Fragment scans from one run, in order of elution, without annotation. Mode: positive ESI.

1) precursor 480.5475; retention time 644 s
m/z        相対強度
151.070    3.9
253.140    5.0
256.259    4.3
257.305    4.0
258.273    4.1
270.309    4.3
270.335    4.7
282.311    4.4
319.756    3.8
345.132    4.3
367.139    3.9
373.708    4.0
405.334    3.9
415.353    4.5
442.287    3.8
448.461    4.4
477.515    3.9
480.549    100.0

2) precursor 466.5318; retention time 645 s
m/z        相対強度
121.104    2.4
146.025    2.4
149.136    2.7
184.883    3.3
225.075    2.6
226.952    3.9
239.257    3.0
287.200    3.4
300.913    2.9
352.805    2.6
358.751    2.6
400.297    3.8
403.433    2.8
430.913    2.4
452.317    2.6
463.411    2.8
463.771    2.6
466.533    100.0

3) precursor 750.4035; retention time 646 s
m/z        相対強度
129.965    5.3
226.948    9.3
242.931    5.2
243.940    5.3
257.056    6.4
438.511    5.6
693.338    7.4
695.345    5.9
709.374    100.0
710.383    37.7
711.377    53.2
712.382    15.5
713.377    5.5
715.362    9.9
724.107    5.6
746.848    7.7
747.849    9.3
748.850    5.7

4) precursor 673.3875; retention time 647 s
m/z        相対強度
147.114    6.9
179.069    7.9
207.064    16.3
225.074    28.6
226.952    11.1
284.277    10.0
293.178    7.0
362.920    7.4
433.260    12.6
477.310    10.9
545.378    19.9
546.370    9.1
602.422    12.9
605.400    100.0
606.399    53.7
607.406    9.6
670.444    7.0
671.457    9.2

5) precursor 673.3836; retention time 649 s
m/z        相対強度
159.970    10.1
200.959    10.1
207.066    23.4
208.070    9.7
334.125    11.5
335.226    9.7
348.219    9.5
421.255    15.3
433.252    18.7
491.315    9.1
545.381    18.2
605.403    100.0
606.404    29.4
607.398    17.3
640.450    9.5
669.492    12.7
670.490    13.3
670.976    9.3

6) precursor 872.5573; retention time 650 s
m/z        相対強度
226.951    60.7
294.934    27.9
344.180    16.7
372.176    29.9
390.188    25.0
430.913    25.9
533.248    39.3
534.258    26.6
566.899    17.0
592.271    34.2
593.275    100.0
594.279    73.7
605.400    15.4
702.875    16.7
812.540    21.0
813.522    21.9
813.569    31.0
872.566    83.5

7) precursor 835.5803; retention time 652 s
m/z        相対強度
158.962    16.4
226.952    100.0
227.953    16.9
241.158    11.8
270.977    10.9
294.941    10.4
320.886    10.2
362.909    14.0
362.935    12.2
430.913    26.4
439.367    11.1
566.892    34.9
602.479    10.9
605.404    10.9
634.880    11.6
683.469    11.6
702.874    13.5
835.581    20.4

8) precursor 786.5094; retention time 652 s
m/z        相対強度
217.087    6.0
226.953    14.7
272.163    6.5
279.088    24.3
291.169    6.0
319.169    6.2
346.166    16.1
347.167    9.1
353.163    7.3
617.401    14.9
619.417    6.6
674.379    8.2
677.418    7.0
726.486    9.2
727.502    7.9
729.522    8.7
730.532    6.9
786.513    100.0

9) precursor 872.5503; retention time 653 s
m/z        相対強度
226.948    29.9
287.099    15.4
302.133    13.8
326.175    21.4
430.919    12.2
533.252    19.8
566.880    15.6
592.266    34.4
593.276    77.0
594.279    21.8
605.386    14.9
702.869    12.7
804.988    13.6
809.564    12.7
812.529    14.5
813.553    15.3
869.674    15.3
872.548    100.0

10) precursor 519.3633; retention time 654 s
m/z        相対強度
216.926    2.1
226.955    1.4
235.119    1.6
250.144    1.5
253.289    1.5
270.284    1.5
270.312    2.3
336.841    1.6
339.715    1.4
383.176    1.5
393.442    1.6
407.240    2.7
408.253    3.2
419.240    1.4
494.264    1.4
517.372    1.5
517.415    3.6
519.365    100.0

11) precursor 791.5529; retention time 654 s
m/z        相対強度
217.087    11.2
223.100    8.9
226.953    11.1
262.081    10.8
279.086    42.0
297.098    18.4
346.160    11.3
505.274    9.0
617.406    14.9
618.406    13.1
677.421    9.4
729.526    24.8
730.526    14.4
730.580    10.5
787.519    22.5
788.520    28.1
789.548    100.0
791.560    17.7

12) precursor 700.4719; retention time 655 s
m/z        相対強度
158.963    10.8
226.952    13.1
247.151    4.9
256.129    7.2
292.155    7.1
294.942    5.7
302.137    8.5
317.176    6.6
320.151    11.5
321.154    5.5
362.929    5.9
430.914    17.7
498.902    7.3
528.329    17.0
566.891    6.6
640.456    8.1
641.458    5.7
700.477    100.0

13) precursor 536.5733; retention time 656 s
m/z        相対強度
158.975    9.6
200.867    9.6
226.948    8.0
277.178    8.4
284.294    13.9
286.317    8.4
340.353    9.0
398.766    8.8
438.499    8.6
439.492    8.4
452.784    8.6
453.794    19.7
466.962    8.8
489.798    9.4
533.383    15.5
533.550    12.5
534.367    12.0
536.577    100.0

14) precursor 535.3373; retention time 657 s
m/z        相対強度
170.197    24.1
217.986    22.7
231.807    22.7
238.872    26.6
245.148    20.7
256.259    44.8
262.916    20.7
270.323    27.1
284.294    31.0
296.311    27.1
303.144    22.7
421.275    21.2
454.793    35.0
489.796    34.5
518.567    34.5
532.360    21.7
533.379    70.9
535.342    100.0

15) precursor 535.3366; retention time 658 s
m/z        相対強度
191.182    14.7
212.129    13.2
226.951    13.2
228.953    13.8
253.124    11.2
256.272    15.2
284.295    15.5
308.801    12.6
330.862    12.6
363.950    13.8
465.771    14.7
477.367    15.8
532.371    16.4
532.543    17.5
533.086    13.2
533.372    26.4
533.679    12.6
535.341    100.0

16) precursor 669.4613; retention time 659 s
m/z        相対強度
158.962    16.5
226.951    36.7
237.143    11.1
307.125    11.1
311.294    25.2
312.299    16.5
315.185    10.9
329.958    15.2
362.921    40.0
392.282    11.1
430.909    13.0
519.365    10.9
520.362    11.5
601.441    15.9
602.435    14.6
604.437    16.5
667.528    16.7
669.468    100.0

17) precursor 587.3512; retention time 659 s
m/z        相対強度
117.089    6.5
224.911    7.3
226.947    17.9
235.131    6.4
249.144    7.1
264.170    7.0
270.816    6.5
307.990    6.5
344.193    6.7
379.901    6.4
407.240    7.0
451.163    7.4
519.365    100.0
520.366    43.5
520.433    6.8
521.371    6.8
584.373    7.4
585.458    17.1

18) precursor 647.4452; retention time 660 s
m/z        相対強度
90.976     2.9
158.964    5.1
184.894    3.6
226.955    5.0
235.129    4.1
319.226    3.7
362.850    3.0
391.282    3.0
405.186    3.1
423.203    12.2
430.917    3.8
517.391    3.0
535.324    14.9
536.321    13.2
537.334    3.7
629.002    3.8
645.414    4.0
647.447    100.0

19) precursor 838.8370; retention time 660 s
m/z        相対強度
158.963    14.0
201.133    8.6
226.950    100.0
227.955    11.0
362.920    22.7
430.920    9.5
431.955    8.2
494.561    8.6
566.889    21.8
699.479    11.5
700.476    27.6
701.478    14.0
702.869    24.8
703.504    10.0
760.516    10.0
769.535    9.0
770.838    9.2
835.587    17.9

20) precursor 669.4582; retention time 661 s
m/z        相対強度
158.966    15.0
226.954    28.1
273.841    9.0
284.265    9.5
285.288    9.9
343.182    9.0
362.924    28.7
363.931    11.7
431.906    10.7
446.188    8.7
498.891    11.2
519.374    10.9
557.300    8.8
586.441    11.1
602.435    11.4
606.396    12.4
649.837    8.3
669.450    100.0

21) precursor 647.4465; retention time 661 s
m/z        相対強度
226.950    3.2
238.906    1.5
249.146    1.4
311.075    1.8
350.215    1.4
405.183    2.6
423.199    2.9
430.912    1.3
442.873    1.6
506.260    1.2
517.309    1.3
535.323    15.5
536.331    3.3
537.323    1.2
644.621    1.2
645.443    1.2
645.480    1.3
647.448    100.0

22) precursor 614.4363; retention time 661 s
m/z        相対強度
203.136    2.3
226.952    3.5
336.223    2.9
343.366    2.2
362.952    2.2
373.175    2.7
390.187    6.1
391.187    2.2
447.909    2.7
502.310    18.9
503.312    7.1
504.315    2.9
512.833    2.4
549.374    2.2
611.420    3.3
611.916    3.4
612.440    2.6
614.439    100.0

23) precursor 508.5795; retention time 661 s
m/z        相対強度
135.007    2.8
146.123    2.5
208.880    2.1
226.945    2.2
256.299    6.2
274.827    2.2
279.808    2.2
286.705    2.4
322.659    2.2
397.237    2.5
408.127    2.2
439.145    3.4
442.421    2.2
475.320    2.3
491.546    2.3
505.346    2.2
505.474    2.5
508.579    100.0

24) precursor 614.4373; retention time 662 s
m/z        相対強度
316.118    1.2
336.230    1.5
337.242    1.2
372.178    1.1
390.188    5.9
391.192    1.6
428.239    1.1
446.250    1.9
502.313    11.7
503.317    3.6
504.313    1.3
558.371    0.8
558.398    1.6
611.428    3.6
611.926    1.2
612.430    2.1
612.915    0.8
614.439    100.0

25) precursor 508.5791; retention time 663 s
m/z        相対強度
102.871    2.3
137.073    2.2
158.959    2.3
187.052    2.2
235.137    2.4
270.311    4.3
284.337    2.2
312.336    2.3
325.056    2.4
374.898    3.1
381.338    2.3
384.797    2.8
453.778    2.2
453.923    2.4
470.343    2.7
506.557    2.8
506.672    2.4
508.579    100.0

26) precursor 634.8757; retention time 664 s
m/z        相対強度
158.963    30.7
226.952    100.0
294.933    14.5
314.912    11.7
362.925    64.2
363.922    17.6
384.274    22.6
395.402    11.1
430.915    65.3
431.931    19.2
468.846    12.3
498.896    24.4
500.935    11.5
521.298    11.9
526.315    11.7
566.880    35.1
632.440    28.1
633.111    17.0

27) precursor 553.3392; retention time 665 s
m/z        相対強度
128.950    2.7
185.135    3.1
196.120    3.4
226.948    3.5
282.318    4.5
284.965    2.9
352.891    2.9
425.320    3.0
441.218    17.5
442.216    3.3
497.278    100.0
498.284    33.9
499.280    11.7
506.558    3.3
515.294    2.9
550.584    6.1
551.613    3.4
553.337    2.7

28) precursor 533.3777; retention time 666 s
m/z        相対強度
158.964    59.9
166.089    20.3
179.140    20.3
189.167    19.8
226.952    68.1
264.946    24.6
267.287    19.8
275.209    25.0
336.800    20.3
421.275    19.0
469.326    32.3
471.788    22.8
497.818    25.4
530.521    31.5
531.382    23.3
531.487    22.0
531.523    33.6
533.378    100.0

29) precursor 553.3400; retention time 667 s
m/z        相対強度
173.126    3.0
256.262    3.6
301.217    3.2
361.138    3.8
441.215    17.8
465.513    3.2
486.362    2.8
497.206    3.1
497.279    100.0
498.281    44.3
499.287    6.5
512.299    3.7
515.289    6.3
550.582    3.5
550.627    9.0
551.371    5.1
551.605    4.5
553.344    4.0

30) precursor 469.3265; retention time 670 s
m/z        相対強度
149.095    4.8
199.097    5.1
201.952    5.8
242.277    5.4
260.957    6.1
268.992    5.0
270.878    5.2
320.857    5.6
353.157    5.0
395.398    5.4
437.503    5.5
466.307    6.4
466.536    74.3
467.051    5.2
467.282    11.5
467.538    51.1
467.774    6.4
469.327    100.0

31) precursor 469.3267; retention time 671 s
m/z        相対強度
158.979    5.5
226.947    3.6
228.233    3.6
265.983    4.1
283.713    4.2
286.802    3.6
296.753    3.3
366.273    3.5
385.870    4.0
400.806    4.0
462.036    5.4
466.319    5.1
466.535    49.1
466.818    4.0
467.291    7.7
467.534    31.3
467.797    4.4
469.326    100.0

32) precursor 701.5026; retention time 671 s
m/z        相対強度
158.964    16.4
226.952    43.3
250.142    13.3
256.136    10.6
257.132    10.8
272.168    10.7
274.145    12.5
286.143    10.0
320.151    10.6
322.168    12.5
362.923    19.5
430.910    36.2
498.897    12.8
529.330    11.1
566.880    13.4
589.385    16.8
640.456    21.3
701.504    100.0

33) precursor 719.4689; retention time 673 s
m/z        相対強度
134.056    9.4
158.919    9.5
182.079    10.1
193.085    9.2
226.951    25.0
301.223    10.5
341.756    10.1
394.228    11.1
447.900    17.9
498.907    12.6
546.346    11.1
607.338    27.7
659.478    9.7
687.927    10.1
716.507    12.0
717.472    14.5
717.539    13.5
719.462    100.0

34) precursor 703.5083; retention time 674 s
m/z        相対強度
158.963    35.7
226.953    53.4
335.224    11.7
362.921    31.3
430.914    70.7
434.295    13.1
438.276    12.2
479.262    24.5
480.260    11.9
498.902    18.9
528.320    13.1
529.331    12.2
566.888    18.8
591.381    45.1
592.392    12.4
700.476    31.2
701.498    40.4
703.510    100.0

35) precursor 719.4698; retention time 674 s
m/z        相対強度
226.952    35.4
253.159    7.7
254.875    7.8
292.888    8.3
315.227    9.3
349.248    7.8
440.301    8.1
448.343    8.5
452.216    7.8
589.334    8.8
607.354    16.5
608.353    9.0
609.360    11.2
663.413    10.7
716.538    11.7
716.685    8.0
717.510    8.6
719.466    100.0

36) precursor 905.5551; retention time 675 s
m/z        相対強度
226.950    100.0
309.134    16.0
349.128    28.9
362.923    15.5
430.914    18.5
493.259    17.6
498.896    21.5
520.241    16.0
521.240    39.8
566.885    18.5
634.870    18.3
702.858    26.4
770.847    18.3
845.526    14.6
901.632    16.9
902.591    34.0
903.592    29.4
905.561    47.0

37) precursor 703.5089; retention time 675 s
m/z        相対強度
158.961    5.2
226.950    27.4
320.148    5.4
362.926    8.7
430.912    25.0
438.280    4.0
479.258    7.8
498.899    9.7
566.885    6.6
572.318    3.2
591.388    12.3
592.388    14.2
593.386    6.9
669.457    4.1
699.994    5.6
700.478    13.9
701.508    23.9
703.509    100.0

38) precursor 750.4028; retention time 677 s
m/z        相対強度
142.846    7.2
226.949    7.8
244.967    8.3
362.915    7.4
382.220    8.4
430.912    9.0
446.276    7.4
446.876    7.7
449.030    8.4
577.371    8.4
693.342    11.1
709.376    100.0
710.382    45.3
711.380    38.2
712.369    22.7
746.839    11.0
747.511    12.6
747.854    14.3

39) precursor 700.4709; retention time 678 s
m/z        相対強度
158.965    43.8
226.950    77.7
294.934    16.2
362.924    23.2
367.141    13.5
430.914    59.4
479.261    79.3
480.259    13.1
498.898    34.6
517.306    18.4
566.882    22.1
567.889    12.9
591.386    100.0
592.386    29.3
593.401    21.7
629.476    12.7
698.485    63.7
700.475    32.0

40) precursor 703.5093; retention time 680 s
m/z        相対強度
158.964    5.6
226.951    10.7
362.928    6.0
430.914    9.9
479.169    1.7
479.264    7.5
480.254    3.1
495.260    1.9
498.903    4.1
566.885    2.9
591.389    20.8
592.388    14.0
593.399    3.5
699.498    2.5
700.426    2.4
700.478    3.6
701.510    2.8
703.512    100.0

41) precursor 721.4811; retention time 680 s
m/z        相対強度
221.081    15.7
226.951    22.9
242.928    14.4
249.073    14.2
265.079    16.4
267.088    15.3
285.094    13.5
335.217    13.1
373.243    10.7
447.900    11.6
583.909    10.3
661.456    23.4
662.470    10.5
685.433    25.6
718.481    17.9
718.810    13.1
719.473    100.0
721.484    99.1

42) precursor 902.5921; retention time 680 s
m/z        相対強度
226.952    51.7
285.108    21.1
313.105    28.6
321.138    19.8
331.123    25.0
349.132    39.6
362.183    18.5
362.928    24.4
367.135    18.5
406.187    28.3
430.911    27.9
566.897    22.2
634.869    32.5
770.852    26.8
846.536    25.0
899.605    22.9
900.597    32.3
902.597    100.0

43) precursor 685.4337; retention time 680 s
m/z        相対強度
155.000    7.7
192.113    9.2
219.176    8.2
222.975    10.3
232.129    7.7
235.070    8.2
272.202    7.6
300.154    7.6
362.924    7.6
396.278    8.7
425.260    7.9
513.307    9.3
601.458    8.4
617.468    12.9
641.508    7.7
683.437    7.9
683.554    11.9
685.435    100.0

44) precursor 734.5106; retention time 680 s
m/z        相対強度
158.964    17.0
175.960    10.3
195.176    10.5
226.951    71.5
299.107    9.9
362.928    14.6
430.915    41.6
492.329    17.6
516.346    12.7
522.592    11.3
561.334    10.3
566.890    20.2
622.393    22.0
672.580    11.1
673.463    16.8
698.489    15.4
731.510    15.2
734.515    100.0

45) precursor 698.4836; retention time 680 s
m/z        相対強度
158.967    26.6
172.948    12.4
226.950    89.5
271.131    12.1
320.148    21.2
362.927    43.6
383.276    13.3
430.917    28.2
479.254    16.1
498.896    17.2
566.883    21.2
591.389    46.4
633.431    22.4
683.535    15.1
694.501    12.4
696.025    13.0
696.483    12.8
698.482    100.0

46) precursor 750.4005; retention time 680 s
m/z        相対強度
135.002    9.4
226.953    15.4
228.095    12.5
253.086    9.2
267.131    9.5
320.871    13.9
336.936    9.0
430.909    14.3
524.341    9.5
655.303    9.7
693.339    10.5
702.871    13.4
709.377    100.0
710.375    52.8
711.380    57.4
712.379    25.1
746.526    9.2
746.845    16.9

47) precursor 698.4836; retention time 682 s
m/z        相対強度
218.120    11.7
226.951    67.7
236.069    10.0
253.077    20.9
362.927    27.9
430.916    22.6
459.317    10.5
461.250    10.4
488.292    9.9
498.904    24.1
505.312    11.2
551.387    11.6
566.889    16.5
589.388    19.6
591.388    25.5
634.440    20.4
695.682    10.2
698.485    100.0

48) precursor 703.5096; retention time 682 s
m/z        相対強度
226.952    2.6
362.927    1.7
430.915    2.8
431.916    1.2
459.318    1.2
460.317    1.3
479.261    6.5
480.262    1.3
487.317    1.1
488.292    1.3
498.904    2.3
566.887    1.3
589.382    2.0
591.387    14.9
592.390    5.9
593.391    2.4
701.508    17.2
703.512    100.0

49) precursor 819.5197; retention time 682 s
m/z        相対強度
226.949    13.6
231.100    12.6
259.098    16.0
260.094    9.1
277.117    7.5
287.094    11.5
305.101    25.4
323.110    34.4
379.177    10.4
647.374    9.8
648.381    8.5
701.478    9.1
757.551    8.7
759.503    33.2
760.504    12.5
816.558    43.8
817.565    31.6
819.521    100.0

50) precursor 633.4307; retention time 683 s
m/z        相対強度
135.125    8.1
158.963    22.5
226.952    21.1
227.957    7.6
235.092    6.3
296.973    6.1
335.866    6.1
362.929    16.7
364.718    6.9
409.183    16.0
430.912    16.0
465.238    8.7
521.309    24.6
522.314    12.7
525.317    6.4
553.099    6.6
631.453    6.6
633.435    100.0

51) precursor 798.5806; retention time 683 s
m/z        相対強度
131.006    7.0
226.952    23.0
235.125    7.3
293.178    7.3
304.148    6.8
407.232    7.1
430.912    13.9
445.210    7.3
468.300    7.1
515.383    7.9
556.357    8.3
566.894    7.6
686.464    13.5
732.483    7.0
733.481    7.6
795.542    10.7
796.544    10.8
798.587    100.0

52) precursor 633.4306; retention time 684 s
m/z        相対強度
90.981     6.2
139.073    4.3
158.963    13.0
226.952    11.7
294.932    5.8
346.175    4.4
362.928    26.7
363.931    4.5
391.179    5.1
409.184    4.3
430.913    19.3
474.328    4.5
498.902    5.0
521.308    20.2
522.314    10.1
523.326    8.6
631.431    8.2
633.436    100.0

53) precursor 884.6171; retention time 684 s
m/z        相対強度
226.952    25.1
263.132    12.9
362.928    16.1
374.150    17.7
533.259    17.0
592.268    17.9
607.294    48.0
608.298    17.4
609.275    14.0
610.369    13.4
712.480    14.5
713.469    14.0
773.516    14.9
816.559    17.2
819.515    20.1
825.607    23.1
882.624    14.3
884.612    100.0

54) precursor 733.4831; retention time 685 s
m/z        相対強度
99.955     5.3
158.967    5.6
189.096    5.2
206.126    5.4
226.950    21.1
239.092    7.9
279.079    5.4
326.810    5.1
430.914    12.5
449.222    7.7
494.560    5.7
498.918    7.4
561.339    6.8
567.890    5.4
621.358    17.5
622.389    5.6
698.481    10.0
733.487    100.0

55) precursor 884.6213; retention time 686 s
m/z        相対強度
226.948    24.1
362.939    14.3
438.510    12.7
481.319    12.7
485.275    13.6
561.382    12.7
607.280    14.6
608.300    21.6
647.369    16.1
815.543    15.9
816.557    16.4
817.589    18.6
819.526    22.3
821.524    17.7
824.594    15.7
881.571    15.0
882.595    18.0
884.625    100.0

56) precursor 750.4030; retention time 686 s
m/z        相対強度
158.963    13.4
226.952    11.8
289.943    9.0
430.909    13.2
508.597    8.2
538.971    8.7
571.871    8.2
614.951    8.9
653.312    8.9
696.349    11.8
709.382    100.0
710.381    38.9
711.381    41.8
712.381    9.7
746.843    14.4
747.501    11.3
747.847    17.1
748.555    13.7

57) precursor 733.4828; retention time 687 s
m/z        相対強度
226.949    7.1
235.096    3.7
236.101    3.5
279.086    7.4
393.158    3.5
430.912    10.8
509.237    6.3
547.297    3.5
561.339    4.9
618.395    6.2
621.360    11.0
622.385    4.1
623.366    3.7
673.461    5.1
674.469    4.1
729.559    4.0
731.521    3.4
733.485    100.0

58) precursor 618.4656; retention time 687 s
m/z        相対強度
136.037    16.3
158.955    6.9
207.096    16.1
226.949    12.7
245.950    7.6
265.141    7.1
268.147    6.8
293.212    11.0
346.270    36.1
347.273    14.1
352.903    6.8
373.257    9.6
376.244    9.0
390.261    100.0
391.267    26.5
447.386    11.1
504.301    9.8
618.468    66.1

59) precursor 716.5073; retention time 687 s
m/z        相対強度
107.051    9.3
138.077    10.7
194.135    9.0
226.955    32.0
249.084    8.6
272.246    8.8
295.151    9.3
335.218    43.4
336.224    21.1
391.283    21.3
430.915    14.6
463.305    9.5
464.306    17.2
519.361    15.5
647.556    9.8
713.541    9.7
714.497    10.5
716.509    100.0

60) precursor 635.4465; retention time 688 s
m/z        相対強度
158.964    11.5
226.952    24.3
294.942    5.4
353.231    4.8
362.927    21.1
363.929    3.6
430.915    29.3
431.913    5.3
498.894    6.2
500.910    3.2
521.306    9.5
522.304    3.2
523.321    10.2
524.326    3.7
632.440    3.3
632.496    2.9
633.433    64.5
635.449    100.0

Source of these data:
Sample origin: Cyanobacteria
Instrument: maXis
Preparation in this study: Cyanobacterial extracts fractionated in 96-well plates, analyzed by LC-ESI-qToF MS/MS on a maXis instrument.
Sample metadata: method: LC-ESI-qToF MS/MS, maXis
Data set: Cyanobacteria
